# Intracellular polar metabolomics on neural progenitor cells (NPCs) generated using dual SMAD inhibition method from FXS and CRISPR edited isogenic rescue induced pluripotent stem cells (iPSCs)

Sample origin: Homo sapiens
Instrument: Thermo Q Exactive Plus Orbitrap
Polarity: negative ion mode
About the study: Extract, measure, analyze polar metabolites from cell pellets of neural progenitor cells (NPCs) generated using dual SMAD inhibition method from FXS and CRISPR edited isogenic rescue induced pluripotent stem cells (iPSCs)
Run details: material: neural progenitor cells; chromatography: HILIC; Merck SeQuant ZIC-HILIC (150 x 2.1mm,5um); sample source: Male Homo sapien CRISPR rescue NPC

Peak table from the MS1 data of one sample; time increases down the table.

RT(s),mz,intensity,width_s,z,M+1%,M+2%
513,160.061,2.1e5,9,-,-,-
513,138.066,1.9e5,9,-,-,-
513,99.019,1.6e5,13,-,-,-
513,76.519,1.4e5,11,-,-,-
513,177.033,1.4e5,10,-,-,-
513,264.109,1.4e5,10,-,-,-
513,228.099,1.1e5,10,-,-,-
513,240.089,1.1e5,3,-,-,-
513,232.083,9.4e4,4,-,-,-
513,165.066,9.4e4,16,-,-,-
513,158.126,8.0e4,10,-,-,-
513,288.066,4.1e5,11,1,15,-
513,305.045,1.8e5,9,-,-,-
513,657.126,1.3e5,11,-,-,-
513,618.253,1.0e5,10,1,28,-
513,366.043,1.0e5,11,-,-,-
513,338.066,8.9e4,13,-,-,-
515,178.017,8.7e5,13,-,-,-
515,328.059,7.1e5,14,-,-,-
515,77.968,6.2e5,64,-,-,-
515,382.100,6.0e5,10,1,15,-
515,75.027,1.8e5,13,-,-,-
515,137.023,1.3e5,21,-,-,-
515,306.106,1.0e5,10,-,-,-
515,244.048,1.0e5,6,-,-,-
515,305.905,9.8e4,13,-,-,-
515,250.093,9.3e4,11,-,-,-
515,459.086,8.5e4,7,-,-,-
515,335.075,8.0e4,10,-,-,-
516,80.964,6.8e5,21,-,-,-
516,146.038,6.5e5,13,-,-,-
516,78.957,4.5e5,7,-,-,-
516,94.982,2.4e5,14,-,-,-
516,94.976,2.2e5,13,-,-,-
516,135.970,1.8e5,16,-,-,-
516,378.098,1.4e5,11,-,-,-
516,263.034,1.4e5,6,-,-,-
516,171.102,1.3e5,16,-,-,-
516,397.989,9.5e4,10,-,-,-
516,255.226,8.3e4,4,-,-,-
516,306.252,7.5e4,11,-,-,-
516,521.132,1.1e5,7,-,-,-
516,390.097,7.6e4,8,-,-,-
517,218.066,8.1e5,8,-,-,-
517,93.033,6.4e5,81,-,-,-
517,315.081,5.8e5,11,1,18,-
517,174.028,4.4e5,16,-,-,-
517,145.988,3.6e5,14,-,-,-
517,110.984,2.0e5,10,-,-,-
517,177.040,2.0e5,35,-,-,-
517,205.159,1.4e5,9,-,-,-
517,97.180,1.4e5,7,-,-,-
517,127.988,1.1e5,13,-,-,-
519,168.027,9.1e5,14,-,-,-
519,85.028,6.4e5,33,-,-,-
519,126.935,5.3e5,57,-,-,-
519,96.984,3.1e5,28,-,-,-
519,199.170,2.7e5,34,-,-,-
519,186.025,2.4e5,11,-,-,-
519,202.003,2.3e5,8,-,-,-
519,331.046,1.4e5,8,-,-,-
519,103.052,1.4e5,7,-,-,-
519,315.069,1.3e5,8,-,-,-
519,489.143,9.0e4,11,-,-,-
519,468.129,2.3e5,10,1,25,-
520,70.028,1.3e5,10,-,-,-
520,241.012,1.3e5,10,-,-,-
521,343.076,1.4e5,8,1,12,-
522,147.042,7.7e5,11,-,-,-
522,181.013,2.9e5,13,-,-,-
522,171.138,1.6e5,58,-,-,-
523,95.960,7.8e5,6,-,-,-
523,329.112,7.7e5,10,1,13,-
523,174.113,6.6e5,10,-,-,-
523,174.022,4.4e5,6,-,-,-
523,174.055,4.3e5,7,-,-,-
523,174.066,3.5e5,11,-,-,-
523,96.992,2.8e5,14,-,-,-
523,187.024,2.6e5,27,-,-,-
523,247.039,1.2e5,14,-,-,-
523,227.105,1.0e5,7,-,-,-
524,173.966,5.9e5,16,-,-,-
524,267.072,1.2e5,16,-,-,-
524,351.094,1.1e5,10,-,-,-
526,123.055,8.4e5,6,-,-,-
526,90.008,7.9e5,6,-,-,-
526,149.046,6.7e5,4,-,-,-
526,86.023,6.6e5,6,-,-,-
526,99.019,5.5e5,6,-,-,-
526,100.039,5.4e5,14,-,-,-
526,137.035,5.0e5,7,-,-,-
526,146.035,4.6e5,16,-,-,-
526,96.008,3.8e5,8,-,-,-
526,225.089,3.4e5,4,-,-,-
526,160.061,3.1e5,14,-,-,-
526,158.046,2.9e5,4,-,-,-
526,237.090,2.8e5,4,1,19,-
526,188.057,2.7e5,6,-,-,-
526,228.089,2.1e5,4,-,-,-
526,255.100,1.5e5,4,-,-,-
526,226.073,1.5e5,4,-,-,-
526,84.044,1.4e5,10,-,-,-
526,223.073,1.2e5,4,-,-,-
526,253.084,1.1e5,4,-,-,-
526,229.084,1.1e5,4,-,-,-
526,231.099,1.1e5,4,-,-,-
526,240.089,1.1e5,4,-,-,-
526,243.075,1.0e5,11,-,-,-
526,224.094,9.8e4,4,-,-,-
526,229.073,9.7e4,4,-,-,-
526,252.101,8.8e4,4,-,-,-
526,227.068,8.5e4,4,-,-,-
526,169.046,8.4e4,8,-,-,-
526,269.212,8.3e4,81,-,-,-
526,239.068,7.9e4,4,-,-,-
526,695.245,8.4e4,8,1,23,-
527,174.115,2.8e5,8,-,-,-
527,174.054,2.4e5,8,-,-,-
527,116.006,1.2e5,24,-,-,-
528,427.125,1.4e5,10,1,11,-
529,174.023,2.6e5,4,-,-,-
529,249.055,2.4e5,22,-,-,-
529,132.023,2.3e5,6,-,-,-
529,548.191,2.3e5,8,1,18,-
529,98.973,1.7e5,13,-,-,-
529,94.991,1.5e5,7,-,-,-
529,123.992,1.2e5,10,-,-,-
529,278.047,1.1e5,14,-,-,-
529,365.125,8.0e4,10,1,10,-
529,228.064,4.9e5,12,-,-,-
530,350.055,1.7e5,9,-,-,-
530,315.096,1.4e5,8,-,-,-
530,343.091,1.3e5,10,-,-,-
530,218.035,1.3e5,7,-,-,-
530,167.034,1.2e5,20,-,-,-
530,226.048,1.1e5,13,-,-,-
530,72.008,9.0e4,13,-,-,-
532,198.078,1.3e5,6,-,-,-
532,205.960,9.8e4,14,-,-,-
533,89.042,3.4e5,25,-,-,-
533,133.026,2.2e5,10,-,-,-
533,154.011,1.6e5,11,-,-,-
533,174.026,1.2e5,4,-,-,-
533,287.050,1.0e5,7,-,-,-
533,185.111,9.6e4,47,-,-,-
534,300.049,4.1e5,14,-,-,-
534,162.040,3.5e5,13,-,-,-
534,186.040,2.5e5,11,-,-,-
534,103.998,1.0e5,39,-,-,-
534,132.078,1.0e5,10,-,-,-
534,123.901,9.6e4,23,-,-,-
534,138.019,9.2e4,50,-,-,-
535,334.126,4.1e5,11,1,14,3
536,173.008,5.0e5,10,-,-,-
536,217.083,1.5e5,10,-,-,-
536,165.018,1.1e5,44,-,-,-
536,272.054,1.1e5,10,-,-,-
536,348.040,3.7e5,13,-,-,-
537,116.070,2.4e5,198,-,-,-
537,215.067,2.1e5,10,-,-,-
537,132.036,2.0e5,10,-,-,-
537,161.008,1.4e5,14,-,-,-
537,118.050,1.3e5,40,-,-,-
539,108.019,3.7e5,6,-,-,-
539,146.027,3.4e5,13,-,-,-
539,133.051,3.2e5,6,-,-,-
539,249.985,3.0e5,10,-,-,-
539,149.046,2.8e5,6,-,-,-
539,363.983,1.8e5,7,1,10,-
539,94.992,1.8e5,16,-,-,-
539,113.034,1.4e5,13,-,-,-
539,210.078,1.4e5,6,-,-,-
539,236.077,1.4e5,9,-,-,-
539,138.066,1.2e5,10,-,-,-
539,138.030,1.2e5,6,-,-,-
539,164.082,1.0e5,6,-,-,-
539,247.093,1.0e5,7,-,-,-
539,162.077,1.0e5,4,-,-,-
539,279.066,9.8e4,9,-,-,-
539,498.232,9.3e4,11,1,26,-
539,140.071,8.5e4,36,-,-,-
539,136.039,8.1e4,9,-,-,-
539,203.056,7.6e4,7,-,-,-
539,308.099,8.8e5,7,1,11,2
539,450.119,8.1e4,10,1,17,-
540,204.051,3.0e5,11,-,-,-
540,192.013,2.1e5,13,-,-,-
540,236.023,1.2e5,6,-,-,-
540,144.029,1.1e5,11,-,-,-
540,162.022,1.0e5,16,-,-,-
540,290.088,9.5e4,11,-,-,-
540,84.044,9.1e4,7,-,-,-
540,132.037,8.2e4,11,-,-,-
540,273.038,7.2e5,9,1,7,-
540,454.572,2.0e5,11,1,10,-
540,248.983,9.4e4,8,-,-,-
540,506.157,8.7e4,21,1,21,-
541,85.028,7.2e5,6,-,-,-
541,206.012,1.9e5,13,-,-,-
541,337.000,1.2e5,7,-,-,-
541,362.032,1.1e5,7,1,21,-
542,259.022,5.8e5,10,-,-,-
543,157.013,6.0e5,13,-,-,-
543,129.031,3.3e5,130,-,-,-
543,381.044,1.2e5,6,-,-,-
543,94.982,1.2e5,11,-,-,-
543,110.975,1.0e5,21,-,-,-
543,149.033,1.0e5,11,-,-,-
543,346.056,8.9e4,17,1,13,-
543,112.016,8.7e4,14,-,-,-
543,487.100,3.0e5,10,-,-,-
543,504.000,9.7e4,12,1,16,-
544,80.964,5.3e5,6,-,-,-
544,103.039,3.4e5,19,-,-,-
544,260.023,1.8e5,13,-,-,-
544,288.006,1.4e5,13,-,-,-
544,174.066,1.4e5,11,-,-,-
544,313.044,1.1e5,11,-,-,-
544,393.095,8.3e4,11,-,-,-
544,401.006,7.6e4,13,-,-,-
545,232.010,7.9e4,14,-,-,-
546,73.028,8.2e5,26,-,-,-
546,111.008,6.9e5,17,-,-,-
546,323.029,6.8e5,12,1,11,-
546,192.017,2.2e5,11,-,-,-
546,243.099,1.4e5,17,-,-,-
546,120.980,1.4e5,10,-,-,-
546,196.062,1.1e5,11,-,-,-
546,261.038,9.9e4,10,-,-,-
546,199.073,7.7e4,19,-,-,-
546,421.065,7.7e4,9,-,-,-
547,93.033,5.6e5,14,-,-,-
547,360.016,4.6e5,8,-,-,-
547,280.104,4.4e5,11,1,11,-
547,494.047,1.2e5,11,-,-,-
547,251.004,9.2e4,13,-,-,-
547,563.069,9.0e4,12,1,22,-
547,402.995,8.3e4,9,-,-,-
549,130.022,2.7e5,21,-,-,-
549,136.039,9.0e4,21,-,-,-
549,137.939,9.0e4,14,-,-,-
549,282.039,8.8e4,11,-,-,-
549,322.045,1.3e5,12,1,10,-
550,118.040,6.4e5,11,-,-,-
550,174.946,6.1e5,10,-,-,-
550,171.067,5.2e5,11,-,-,-
550,105.045,4.3e5,11,-,-,-
550,189.003,3.1e5,13,-,-,-
550,172.062,2.9e5,11,-,-,-
550,144.056,2.2e5,11,-,-,-
550,160.051,1.9e5,11,-,-,-
550,133.040,1.8e5,7,-,-,-
550,207.014,1.7e5,17,-,-,-
550,116.024,1.6e5,10,-,-,-
550,213.089,1.4e5,11,-,-,-
550,201.078,1.3e5,11,-,-,-
550,136.990,1.3e5,13,-,-,-
550,139.006,1.1e5,19,-,-,-
550,89.013,1.1e5,9,-,-,-
550,185.082,1.1e5,10,-,-,-
550,183.067,1.1e5,11,-,-,-
550,158.035,1.1e5,6,-,-,-
550,212.094,1.0e5,11,-,-,-
550,108.055,9.9e4,11,-,-,-
550,199.062,9.0e4,7,-,-,-
550,211.073,8.7e4,17,-,-,-
550,119.060,8.6e4,10,-,-,-
550,204.088,7.7e4,11,-,-,-
550,338.989,6.6e5,7,1,7,-
550,379.028,5.5e5,7,1,11,3
550,398.956,3.4e5,6,1,14,12
550,628.058,3.1e5,13,-,-,-
550,384.964,2.0e5,7,1,10,-
550,380.945,9.6e4,7,-,-,-
551,91.029,9.2e5,11,-,-,-
551,121.051,7.4e5,11,-,-,-
551,148.051,7.4e5,11,-,-,-
551,122.035,7.4e5,11,-,-,-
551,92.024,7.3e5,6,-,-,-
551,134.035,6.7e5,11,-,-,-
551,136.050,6.4e5,6,-,-,-
551,99.007,6.3e5,14,-,-,-
551,111.019,5.9e5,110,-,-,-
551,120.056,5.9e5,11,-,-,-
551,157.051,5.7e5,11,-,-,-
551,108.019,5.1e5,7,-,-,-
551,130.040,5.0e5,11,-,-,-
551,159.067,4.9e5,11,-,-,-
551,165.039,4.7e5,21,-,-,-
551,228.957,4.5e5,9,-,-,-
551,186.078,4.4e5,11,-,-,-
551,350.055,4.1e5,11,1,16,-
551,175.062,4.1e5,11,-,-,-
551,124.050,4.0e5,7,-,-,-
551,146.016,3.9e5,4,-,-,-
551,82.040,3.8e5,10,-,-,-
551,149.046,3.8e5,7,-,-,-
551,110.035,3.8e5,9,-,-,-
551,95.024,3.5e5,7,-,-,-
551,162.066,3.3e5,11,-,-,-
551,125.034,2.9e5,7,-,-,-
551,173.046,2.5e5,11,-,-,-
551,198.078,2.4e5,13,-,-,-
551,189.077,2.4e5,13,-,-,-
551,187.062,2.4e5,11,-,-,-
551,173.082,2.3e5,11,-,-,-
551,177.077,2.3e5,7,-,-,-
551,154.050,2.1e5,21,-,-,-
551,146.035,2.0e5,11,-,-,-
551,146.071,2.0e5,11,-,-,-
551,135.055,2.0e5,11,-,-,-
551,138.066,1.8e5,7,-,-,-
551,164.046,1.8e5,6,-,-,-
551,134.071,1.7e5,6,-,-,-
551,150.030,1.7e5,9,-,-,-
551,190.073,1.7e5,13,-,-,-
551,119.024,1.7e5,9,-,-,-
551,166.061,1.6e5,6,-,-,-
551,139.050,1.6e5,9,-,-,-
551,225.089,1.6e5,9,-,-,-
551,188.057,1.5e5,13,-,-,-
551,151.050,1.5e5,11,-,-,-
551,123.019,1.5e5,6,-,-,-
551,214.073,1.4e5,11,-,-,-
551,111.055,1.3e5,9,-,-,-
551,148.062,1.2e5,13,-,-,-
551,133.059,1.1e5,6,-,-,-
551,178.061,1.1e5,10,-,-,-
551,164.082,1.1e5,11,-,-,-
551,200.093,1.1e5,7,-,-,-
551,132.019,1.0e5,10,-,-,-
551,165.077,1.0e5,6,-,-,-
551,203.093,1.0e5,7,-,-,-
551,135.019,8.9e4,10,-,-,-
551,185.046,8.3e4,6,-,-,-
551,239.105,8.1e4,11,-,-,-
552,460.086,1.7e5,8,-,-,-
553,324.946,5.6e5,9,1,11,-
553,258.038,5.0e5,10,1,7,-
553,203.019,2.9e5,17,-,-,-
553,401.058,1.2e5,7,-,-,-
553,390.982,9.9e4,11,-,-,-
553,189.040,7.5e4,10,-,-,-
553,402.923,1.0e5,9,1,19,-
553,315.013,9.5e4,7,-,-,-
554,85.028,9.1e5,17,-,-,-
554,203.067,1.8e5,29,-,-,-
554,154.998,1.6e5,13,-,-,-
554,372.971,1.0e5,10,-,-,-
556,166.050,2.8e5,19,-,-,-
556,344.976,1.5e5,13,-,-,-
556,106.980,1.4e5,37,-,-,-
556,232.924,1.1e5,16,-,-,-
556,406.903,1.1e5,10,1,24,-
557,173.957,1.5e5,16,-,-,-
557,192.087,1.4e5,20,-,-,-
557,194.905,1.0e5,23,-,-,-
557,112.011,9.6e4,17,-,-,-
557,274.105,9.3e4,7,-,-,-
557,160.024,8.5e4,13,-,-,-
557,116.927,7.8e4,19,-,-,-
557,442.963,7.7e4,11,-,-,-
559,154.946,5.0e5,19,-,-,-
559,171.040,2.1e5,14,-,-,-
559,243.044,1.8e5,18,1,15,-
559,165.066,1.3e5,26,-,-,-
559,174.954,1.2e5,16,-,-,-
559,166.995,1.2e5,7,-,-,-
559,169.051,8.6e4,7,-,-,-
559,120.995,8.4e4,9,-,-,-
559,172.024,8.0e4,27,-,-,-
559,332.992,1.2e5,9,1,10,-
560,124.039,5.2e5,122,-,-,-
560,396.957,8.8e4,9,1,12,-
560,294.083,8.5e4,12,-,-,-
560,269.055,7.9e4,14,-,-,-
560,144.029,7.6e4,16,-,-,-
561,96.976,7.1e5,16,-,-,-
561,93.033,5.6e5,13,-,-,-
561,229.083,3.5e5,13,-,-,-
561,101.020,1.4e5,9,-,-,-
561,212.094,1.3e5,6,-,-,-
561,185.082,1.1e5,13,-,-,-
561,182.046,8.1e4,20,-,-,-
563,118.040,5.9e5,9,-,-,-
563,91.029,5.7e5,10,-,-,-
563,132.029,5.4e5,11,-,-,-
563,157.051,4.8e5,9,-,-,-
563,171.067,4.3e5,9,-,-,-
563,130.040,4.0e5,9,1,15,-
563,133.051,3.4e5,7,-,-,-
563,147.066,2.8e5,9,-,-,-
563,187.062,2.3e5,9,-,-,-
563,172.062,2.1e5,10,-,-,-
563,189.077,2.1e5,9,-,-,-
563,198.078,1.9e5,7,-,-,-
563,119.024,1.9e5,4,-,-,-
563,144.056,1.9e5,7,-,-,-
563,160.051,1.9e5,7,-,-,-
563,214.073,1.7e5,7,-,-,-
